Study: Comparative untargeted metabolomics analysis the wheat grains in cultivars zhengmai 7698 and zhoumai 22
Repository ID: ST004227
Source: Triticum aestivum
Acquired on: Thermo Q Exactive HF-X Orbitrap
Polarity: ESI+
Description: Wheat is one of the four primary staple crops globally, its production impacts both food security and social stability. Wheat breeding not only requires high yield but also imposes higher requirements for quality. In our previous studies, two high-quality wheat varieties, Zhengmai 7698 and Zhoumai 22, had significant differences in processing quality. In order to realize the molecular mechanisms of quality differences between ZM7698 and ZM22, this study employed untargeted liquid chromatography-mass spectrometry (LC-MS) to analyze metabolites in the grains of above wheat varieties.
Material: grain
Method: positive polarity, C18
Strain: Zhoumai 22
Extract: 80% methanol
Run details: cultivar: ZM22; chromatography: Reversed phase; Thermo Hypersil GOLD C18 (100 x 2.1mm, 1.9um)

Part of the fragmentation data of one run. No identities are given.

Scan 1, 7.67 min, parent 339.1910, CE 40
Major [>25%]: m/z 339.1916
Moderate [5-25%]: m/z 62.9825; 321.1794
Minor [<5%]: m/z 69.0703; 325.1685

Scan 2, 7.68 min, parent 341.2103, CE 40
Major [>25%]: m/z 309.1740; 327.1842; 341.2080
Moderate [5-25%]: m/z 56.9655; 90.9772; 300.9645; 328.1873
Minor [<5%]: m/z 281.1773; 310.1775; 323.1960

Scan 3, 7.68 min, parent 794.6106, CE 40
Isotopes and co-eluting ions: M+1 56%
Major [>25%]: m/z 794.6172
Moderate [5-25%]: m/z 198.9746; 218.0603; 300.9579; 484.3261
Minor [<5%]: m/z 146.1512; 218.0350; 222.1979; 314.0230; 324.6672

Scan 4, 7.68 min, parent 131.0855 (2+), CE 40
Major [>25%]: m/z 64.0451; 75.9926; 83.1315; 84.9603; 120.1483; 184.5324; 219.3768; 221.6329; 221.6549

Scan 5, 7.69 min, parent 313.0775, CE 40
Major [>25%]: m/z 299.0618
Moderate [5-25%]: m/z 73.0475; 215.1948; 265.0200; 266.9995; 281.0508; 283.0304; 297.0462; 300.0626
Minor [<5%]: m/z 91.0580

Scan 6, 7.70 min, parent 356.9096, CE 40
Major [>25%]: m/z 90.9772; 220.9348; 288.9222
Moderate [5-25%]: m/z 73.0475; 91.0578; 270.9761; 287.0074; 300.9691; 343.1791
Minor [<5%]: m/z 340.2859

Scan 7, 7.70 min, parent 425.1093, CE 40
Major [>25%]: m/z 90.9771; 165.0912; 220.9348; 288.9222; 425.1072
Moderate [5-25%]: m/z 81.0703
Minor [<5%]: m/z 95.0854; 109.1007; 205.1219; 407.2161

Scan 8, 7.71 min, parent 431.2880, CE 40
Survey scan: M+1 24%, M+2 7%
Major [>25%]: m/z 431.2883
Moderate [5-25%]: m/z 90.9771; 158.9644; 226.9517
Minor [<5%]: m/z 167.0707; 217.9043; 217.9310; 227.9561; 311.1890; 393.2593

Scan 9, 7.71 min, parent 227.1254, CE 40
Major [>25%]: m/z 90.9771
Moderate [5-25%]: m/z 158.9642; 227.1241
Minor [<5%]: m/z 84.9601; 215.2648

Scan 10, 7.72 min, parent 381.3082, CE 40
Major [>25%]: m/z 353.2197; 381.3087
Moderate [5-25%]: m/z 281.1612; 318.2118; 334.2072; 335.2096; 336.2211; 352.2172; 354.2300; 364.2154

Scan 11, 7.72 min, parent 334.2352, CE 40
Major [>25%]: m/z 56.9655; 90.9768; 215.2097; 215.2365; 235.1329; 242.1066; 280.1581; 300.9517; 321.2264
Moderate [5-25%]: m/z 332.1913

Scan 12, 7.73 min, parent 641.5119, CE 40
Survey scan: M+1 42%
Major [>25%]: m/z 641.5119
Moderate [5-25%]: m/z 221.6496; 300.9594
Minor [<5%]: m/z 53.8752; 81.2704; 84.8386; 92.5818; 221.6710

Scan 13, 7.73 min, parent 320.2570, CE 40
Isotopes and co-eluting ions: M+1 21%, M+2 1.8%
Major [>25%]: m/z 56.9654; 223.1244; 240.1212; 261.1167; 300.9521

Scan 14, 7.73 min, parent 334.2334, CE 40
Major [>25%]: m/z 215.1091; 334.2322
Moderate [5-25%]: m/z 90.9768; 215.1343; 235.1310; 242.1065; 280.1570; 300.9536
Minor [<5%]: m/z 56.9653; 321.2286

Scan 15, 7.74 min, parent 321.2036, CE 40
Major [>25%]: m/z 214.7643; 321.2070

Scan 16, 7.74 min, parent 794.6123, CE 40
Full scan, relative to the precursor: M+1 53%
Major [>25%]: m/z 794.6155
Moderate [5-25%]: m/z 198.9746; 300.9838; 484.3308
Minor [<5%]: m/z 195.0031; 260.0754; 300.9435; 491.9804; 710.2551; 740.5635

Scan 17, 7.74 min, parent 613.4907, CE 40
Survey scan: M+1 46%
Major [>25%]: m/z 214.9223; 214.9482
Moderate [5-25%]: m/z 300.9504; 318.2393; 438.8883; 580.2107; 613.4885

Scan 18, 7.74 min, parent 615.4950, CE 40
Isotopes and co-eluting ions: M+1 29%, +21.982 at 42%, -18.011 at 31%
Major [>25%]: m/z 216.0227; 615.4919
Moderate [5-25%]: m/z 300.9784; 318.2402; 611.9960
Minor [<5%]: m/z 79.9632; 145.1415; 282.1289; 300.9440; 532.1798

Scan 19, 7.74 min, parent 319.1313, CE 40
Major [>25%]: m/z 60.0451; 215.8567; 215.8835; 319.1299

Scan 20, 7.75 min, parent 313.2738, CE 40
Major [>25%]: m/z 283.0307; 299.0620
Moderate [5-25%]: m/z 73.0475; 91.0580; 266.9995; 281.0504; 297.0454; 300.0626; 313.2710
Minor [<5%]: m/z 265.0196

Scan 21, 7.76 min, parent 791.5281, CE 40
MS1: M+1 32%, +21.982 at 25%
Major [>25%]: m/z 198.9745
Moderate [5-25%]: m/z 124.9377; 216.9852; 300.9805; 437.2015; 461.2059
Minor [<5%]: m/z 81.0701; 169.9935; 176.9932; 300.9470

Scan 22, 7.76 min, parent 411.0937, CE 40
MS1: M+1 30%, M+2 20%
Major [>25%]: m/z 411.0938
Minor [<5%]: m/z 86.0967; 300.9671; 319.1953; 337.2049; 339.2206

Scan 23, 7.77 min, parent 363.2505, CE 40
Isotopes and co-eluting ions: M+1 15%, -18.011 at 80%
Major [>25%]: m/z 363.2507
Moderate [5-25%]: m/z 90.9772; 158.9643; 226.9516; 336.2201
Minor [<5%]: m/z 84.9600; 165.0524; 215.8065; 215.8329; 318.2091

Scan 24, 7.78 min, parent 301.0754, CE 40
Major [>25%]: m/z 301.0754
Moderate [5-25%]: m/z 245.0780

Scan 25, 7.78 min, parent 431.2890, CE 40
Major [>25%]: m/z 90.9771; 158.9641; 226.9516; 431.2880
Moderate [5-25%]: m/z 167.0699; 311.1901
Minor [<5%]: m/z 69.0704; 293.1795; 329.2003; 385.2256

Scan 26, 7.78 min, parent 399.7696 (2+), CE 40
Major [>25%]: m/z 86.0970; 321.2103; 339.2211; 478.3294; 479.3330
Moderate [5-25%]: m/z 56.9656; 125.0001; 163.0157; 200.2013; 319.1951

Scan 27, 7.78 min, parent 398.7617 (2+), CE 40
Major [>25%]: m/z 86.0970; 319.1946; 321.2100; 337.2050; 339.2211; 478.3294
Moderate [5-25%]: m/z 56.9656; 125.0000; 163.0155; 479.3335

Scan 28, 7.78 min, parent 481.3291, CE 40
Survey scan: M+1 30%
Major [>25%]: m/z 481.3349
Moderate [5-25%]: m/z 215.9451; 449.3380
Minor [<5%]: m/z 60.9980; 90.9767; 282.9046; 300.9752

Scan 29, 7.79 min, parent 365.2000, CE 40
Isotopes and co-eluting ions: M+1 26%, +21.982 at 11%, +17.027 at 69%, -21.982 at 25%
Major [>25%]: m/z 333.1735; 351.1841
Moderate [5-25%]: m/z 56.9666; 347.2579; 352.1846; 365.2046
Minor [<5%]: m/z 56.9631; 165.0876; 237.0799; 334.1732

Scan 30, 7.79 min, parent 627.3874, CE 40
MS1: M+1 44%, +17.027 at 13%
Major [>25%]: m/z 213.8477; 627.3860
Moderate [5-25%]: m/z 300.9653; 351.1864
Minor [<5%]: m/z 250.1297; 478.7822; 526.5618; 540.3881
